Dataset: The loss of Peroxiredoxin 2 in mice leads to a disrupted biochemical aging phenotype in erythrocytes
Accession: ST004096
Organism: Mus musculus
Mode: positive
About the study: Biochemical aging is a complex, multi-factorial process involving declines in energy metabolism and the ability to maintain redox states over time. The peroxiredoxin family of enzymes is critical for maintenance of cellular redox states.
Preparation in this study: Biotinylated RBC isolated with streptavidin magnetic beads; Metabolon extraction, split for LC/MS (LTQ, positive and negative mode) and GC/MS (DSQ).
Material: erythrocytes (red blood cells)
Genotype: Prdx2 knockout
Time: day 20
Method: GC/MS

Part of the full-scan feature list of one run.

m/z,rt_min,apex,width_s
149.1,3.28,4.8e5,1
151.0,3.29,6.3e5,1
56.1,3.30,1.0e6,1
69.1,3.30,7.3e5,1
144.2,3.30,5.0e5,1
203.9,3.30,6.7e5,1
89.1,3.31,1.9e6,1
59.1,3.31,5.6e5,2
100.1,3.31,4.1e5,2
204.2,3.31,5.4e5,1
143.1,3.35,4.1e5,1
113.9,3.37,3.5e5,1
147.1,3.37,1.0e7,1
66.0,3.37,1.2e6,1
203.2,3.37,1.1e6,1
146.0,3.37,8.0e5,1
130.9,3.37,5.6e5,1
114.2,3.37,4.6e5,1
170.1,3.38,5.6e5,1
120.0,3.38,4.5e5,1
58.1,3.39,9.5e6,1
101.1,3.39,9.1e6,1
86.1,3.39,4.2e6,1
72.1,3.39,3.0e6,3
56.1,3.39,1.1e6,2
57.1,3.39,5.2e5,2
144.1,3.41,1.3e7,1
159.1,3.41,8.7e6,1
116.0,3.41,5.3e6,1
158.1,3.41,3.1e6,1
100.0,3.41,1.4e6,1
103.1,3.41,7.6e5,1
55.1,3.41,6.2e5,2
131.1,3.41,5.7e5,1
60.1,3.41,4.6e5,1
73.0,3.41,2.8e7,1
70.1,3.41,2.1e7,1
102.1,3.41,4.7e6,1
69.1,3.41,3.7e6,1
59.1,3.41,1.8e6,1
68.1,3.41,1.2e6,1
143.0,3.41,1.1e6,1
142.1,3.41,6.8e5,1
61.1,3.41,5.5e5,1
115.1,3.41,4.4e5,2
54.1,3.41,3.6e5,2
129.4,3.44,6.3e5,1
130.1,3.44,4.2e6,1
158.2,3.44,5.1e5,2
59.1,3.44,4.4e5,2
174.1,3.49,2.1e7,1
100.0,3.49,1.6e7,1
73.0,3.49,1.5e7,1
59.1,3.49,4.9e6,1
86.1,3.49,3.6e6,1
130.0,3.49,1.9e6,1
173.0,3.49,1.8e6,1
99.2,3.49,1.2e6,1
189.3,3.49,9.7e5,1
117.0,3.49,8.4e5,1
131.1,3.49,7.8e5,1
58.1,3.49,6.7e5,1
114.1,3.49,5.8e5,1
172.1,3.49,5.6e5,1
116.1,3.49,4.5e5,1
85.1,3.49,3.8e5,2
171.3,3.49,3.6e5,1
115.1,3.49,3.3e5,1
146.8,3.50,3.8e5,3
55.1,3.51,6.6e5,2
56.1,3.52,1.4e7,1
71.1,3.52,7.4e6,1
113.1,3.52,5.0e6,1
70.1,3.52,2.6e6,1
54.1,3.52,7.7e5,1
112.1,3.52,6.5e5,1
68.1,3.52,4.5e5,1
163.1,3.53,1.2e6,1
151.1,3.54,5.6e5,1
171.1,3.54,2.4e6,1
172.2,3.55,6.1e5,2
72.1,3.55,4.6e6,3
157.1,3.55,6.9e5,2
73.0,3.56,7.7e7,1
144.1,3.56,6.8e7,1
158.1,3.56,2.4e7,1
59.1,3.56,9.2e6,1
102.1,3.56,4.7e6,1
70.1,3.56,4.5e6,1
100.1,3.56,3.9e6,1
86.1,3.56,2.0e6,1
57.1,3.56,1.8e6,1
56.1,3.56,1.7e6,1
71.1,3.56,1.6e6,1
114.1,3.56,1.3e6,1
156.2,3.56,1.2e6,2
84.1,3.56,1.0e6,1
101.2,3.56,9.6e5,1
141.3,3.56,9.6e5,1
173.2,3.56,7.5e5,2
128.1,3.56,7.4e5,1
116.1,3.56,6.3e5,1
130.1,3.56,5.5e5,1
99.2,3.56,4.7e5,1
87.1,3.56,4.6e5,1
115.1,3.56,4.4e5,1
54.1,3.56,3.7e5,1
155.4,3.56,3.6e5,2
142.4,3.56,3.5e6,1
58.1,3.56,1.9e6,1
98.1,3.56,1.8e6,1
55.1,3.56,1.4e6,1
156.7,3.56,1.0e6,2
64.6,3.56,9.2e5,1
155.9,3.56,6.1e5,2
69.1,3.56,5.3e5,2
85.1,3.56,4.3e5,1
68.1,3.56,4.2e5,1
72.1,3.66,4.7e6,1
87.1,3.66,3.6e6,1
58.1,3.66,2.9e6,1
75.1,3.66,8.5e5,5
74.1,3.66,7.9e5,2
71.3,3.66,5.9e5,1
55.1,3.66,4.3e5,2
130.1,3.67,5.0e6,1
158.1,3.67,7.8e5,1
59.1,3.67,6.5e5,1
116.2,3.67,3.7e5,1
278.0,3.69,3.7e5,1
278.6,3.69,3.4e5,1
281.1,3.70,2.4e7,1
265.1,3.70,2.6e6,1
207.1,3.70,2.0e6,1
279.9,3.70,1.8e6,1
249.1,3.70,1.6e6,1
191.1,3.70,1.5e6,1
193.0,3.70,1.4e6,1
279.2,3.70,1.1e6,1
133.1,3.70,1.1e6,2
266.1,3.70,8.8e5,1
192.1,3.70,7.6e5,1
267.1,3.70,6.9e5,1
251.1,3.70,6.0e5,1
250.1,3.70,5.0e5,1
125.1,3.70,3.9e5,1
86.1,3.70,6.3e6,1
58.1,3.70,8.9e5,1
85.0,3.70,5.9e5,2
263.2,3.71,1.6e6,1
219.4,3.71,6.3e5,2
73.0,3.72,1.4e7,1
221.1,3.72,1.3e7,1
147.1,3.72,1.1e6,2
205.1,3.72,1.1e6,1
220.2,3.72,1.0e6,1
175.1,3.72,7.2e5,1
262.2,3.72,6.6e5,1
189.1,3.72,6.3e5,1
264.2,3.72,5.7e5,1
59.1,3.72,4.2e5,1
131.0,3.72,4.1e5,1
117.0,3.72,3.3e5,1
115.1,3.88,2.9e6,1
125.6,3.88,8.6e5,2
100.1,3.88,7.2e5,2
58.1,3.89,1.8e7,2
86.1,3.89,5.8e6,1
72.1,3.89,4.4e6,2
69.0,3.89,2.4e6,1
183.1,3.89,2.4e6,1
126.0,3.89,2.3e6,1
56.1,3.89,2.2e6,2
85.2,3.89,1.4e6,2
198.2,3.89,9.0e5,1
78.0,3.89,7.7e5,1
70.1,3.89,6.5e5,2
71.1,3.89,6.5e5,1
169.1,3.89,6.4e5,1
55.2,3.89,4.2e5,1
57.1,3.89,1.3e6,2
281.1,3.90,5.8e5,1
71.7,3.91,5.1e5,2
75.0,3.96,1.1e6,2
129.0,3.96,6.8e5,1
157.1,3.96,4.7e5,1
129.3,3.96,4.4e5,1
58.1,4.03,8.2e5,1
70.1,4.03,3.5e5,1
72.1,4.04,3.1e6,1
86.1,4.04,9.5e5,1
126.1,4.04,8.2e5,1
56.1,4.04,5.3e5,1
248.1,4.06,3.3e5,1
150.1,4.08,7.2e5,1
99.6,4.08,6.9e5,2
135.0,4.08,3.4e5,2
73.0,4.08,2.8e7,1
147.1,4.08,2.1e7,1
262.2,4.08,4.6e6,1
174.1,4.08,4.2e6,1
151.1,4.08,3.8e6,1
77.0,4.08,3.0e6,1
100.1,4.08,2.2e6,1
266.1,4.08,1.8e6,1
131.1,4.08,1.8e6,1
221.1,4.08,1.3e6,1
168.1,4.08,9.3e5,1
145.3,4.08,8.7e5,2
158.0,4.08,7.8e5,1
59.1,4.08,7.6e5,1
133.0,4.08,6.8e5,2
173.2,4.08,6.1e5,1
76.1,4.08,5.7e5,1
71.1,4.08,5.6e5,1
115.1,4.08,4.5e5,1
132.1,4.08,4.4e5,1
224.1,4.08,4.2e5,1
117.1,4.08,4.0e5,2
261.1,4.08,4.0e5,1
265.3,4.08,3.4e5,1
72.2,4.09,1.7e6,2
207.1,4.16,1.8e6,1
318.1,4.20,3.8e5,1
86.1,4.22,8.7e5,1
207.1,4.31,1.5e6,1
174.2,4.34,9.7e5,1
130.2,4.34,7.0e5,1
116.3,4.36,1.6e6,1
73.0,4.36,2.6e7,1
147.1,4.36,2.0e7,1
117.1,4.36,1.6e7,1
191.2,4.36,3.8e6,1
190.2,4.36,2.5e6,1
66.1,4.36,2.5e6,1
133.1,4.36,1.3e6,1
59.1,4.36,1.0e6,1
88.1,4.36,8.4e5,1
131.1,4.36,7.2e5,1
58.1,4.36,6.7e5,1
219.2,4.36,6.7e5,1
115.2,4.36,5.9e5,1
55.0,4.36,5.7e5,1
145.3,4.36,4.9e5,1
71.1,4.36,3.8e5,1
101.1,4.36,3.6e5,1
87.1,4.36,3.4e5,1
115.9,4.36,3.3e5,1
72.0,4.37,1.8e6,1
61.1,4.37,3.6e5,1
221.1,4.43,8.8e5,1
72.0,4.46,1.3e6,1
73.0,4.47,1.9e7,1
147.1,4.47,4.3e6,1
103.1,4.47,3.3e6,1
192.1,4.47,2.6e6,1
77.0,4.47,1.9e6,1
272.1,4.47,9.8e5,1
100.0,4.47,7.5e5,1
188.1,4.47,7.5e5,1
242.2,4.47,4.8e5,1
56.1,4.47,4.4e5,1
191.1,4.47,3.7e5,2
59.1,4.47,3.4e5,1
145.9,4.47,3.3e5,1
71.2,4.47,5.0e5,1
225.2,4.48,4.2e5,1
147.1,4.61,1.7e6,1
148.1,4.61,3.4e5,2
143.1,4.70,2.8e6,1
75.0,4.70,1.3e6,1
70.1,4.70,5.5e5,1
188.2,4.70,5.7e5,1
72.3,4.70,5.1e5,2
83.4,4.74,1.6e6,2
254.5,4.74,5.2e5,1
86.1,4.74,2.0e8,2
73.0,4.74,9.4e7,2
198.1,4.74,3.4e7,1
85.1,4.74,3.2e7,2
77.0,4.74,2.6e7,2
58.1,4.74,1.9e7,2
72.1,4.74,1.8e7,1
56.1,4.74,1.6e7,2
70.1,4.74,1.1e7,2
57.1,4.74,1.1e7,2
120.0,4.74,7.1e6,2
127.1,4.74,6.6e6,2
130.1,4.74,4.6e6,2
71.1,4.74,4.6e6,2
69.0,4.74,4.5e6,2
170.1,4.74,3.4e6,1
255.2,4.74,3.1e6,1
59.1,4.74,2.7e6,2
76.1,4.74,2.3e6,2
55.1,4.74,2.3e6,1
113.1,4.74,2.1e6,1
54.1,4.74,1.8e6,2
143.0,4.74,1.7e6,2
63.0,4.74,1.4e6,2
99.1,4.74,1.1e6,2
270.2,4.74,1.1e6,1
100.1,4.74,1.0e6,2
131.1,4.74,9.6e5,1
126.2,4.74,8.5e5,2
149.1,4.74,8.4e5,1
107.0,4.74,7.9e5,1
68.1,4.74,7.4e5,2
169.4,4.74,6.6e5,2
81.0,4.74,6.4e5,2
104.1,4.74,5.8e5,2
194.9,4.74,5.8e5,1
269.2,4.74,5.7e5,2
60.1,4.74,4.9e5,2
97.1,4.74,4.5e5,1
51.0,4.74,4.5e5,2
144.2,4.74,4.4e5,1
145.2,4.74,4.1e5,2
50.4,4.74,4.1e5,2
53.1,4.74,4.1e5,1
135.1,4.74,4.0e5,1
241.2,4.74,3.4e5,1
61.0,4.74,3.4e5,2
64.1,4.74,3.3e5,2
84.0,4.75,5.1e6,2
197.0,4.75,1.8e6,1
129.5,4.75,1.8e6,1
83.1,4.75,1.1e6,2
82.2,4.75,3.9e5,1
118.7,4.75,3.4e5,1
115.1,4.76,3.7e5,2
116.0,4.76,6.3e6,1
147.1,4.76,1.3e6,2
170.1,4.78,5.6e5,1
86.2,4.84,3.5e5,1
75.0,4.86,1.7e6,1
67.1,4.86,1.6e6,1
55.1,4.86,1.4e6,1
82.1,4.86,1.3e6,1
81.1,4.86,1.1e6,1
83.1,4.86,6.9e5,1
59.1,4.86,4.6e5,1
54.1,4.86,4.1e5,1
89.1,4.86,3.8e5,1
188.2,4.89,3.5e5,1
73.0,4.89,3.4e6,1
143.1,4.89,2.4e6,1
70.1,4.89,3.8e5,1
72.4,4.90,5.7e5,3
195.2,4.90,6.4e5,1
102.1,4.92,1.8e6,1
147.1,4.92,1.2e6,2
174.1,5.02,4.2e5,1
130.2,5.02,6.3e5,1
188.3,5.02,5.1e5,1
73.0,5.04,7.8e6,1
267.1,5.04,3.8e6,1
355.1,5.04,2.7e6,1
357.1,5.04,8.4e5,1
251.1,5.04,4.8e5,1
354.3,5.04,3.5e5,2
72.3,5.04,7.5e5,2
158.2,5.09,1.3e6,1
116.1,5.09,5.2e5,1
186.2,5.09,3.4e5,1
86.1,5.10,1.3e6,1
72.1,5.12,3.4e5,5
191.2,5.13,5.8e5,1
281.1,5.32,3.6e5,1
147.1,5.32,9.7e5,2
105.1,5.32,3.7e5,1
91.1,5.32,3.3e6,1
92.1,5.32,2.2e6,1
148.2,5.32,1.1e6,1
90.2,5.32,4.9e5,1
65.1,5.32,4.5e5,1
72.0,5.42,3.6e5,2
73.0,5.42,7.6e6,1
221.1,5.42,3.1e6,1
248.2,5.42,1.1e6,1
151.1,5.42,6.3e5,1
336.2,5.43,8.7e5,1
225.0,5.43,8.6e5,1
77.0,5.43,3.8e5,2
126.1,5.45,4.3e5,2
58.1,5.47,3.3e5,1
221.1,5.56,4.7e6,1
220.2,5.56,4.1e5,2
100.0,5.56,4.1e5,2
336.2,5.56,3.8e5,1
73.0,5.57,8.1e6,1
225.1,5.57,2.7e6,1
248.1,5.57,1.5e6,1
207.1,5.57,1.2e6,2
147.1,5.57,1.2e6,2
77.0,5.57,7.1e5,2
205.1,5.57,6.5e5,1
71.9,5.57,5.2e5,2
224.1,5.57,5.0e5,2
191.1,5.57,4.6e5,1
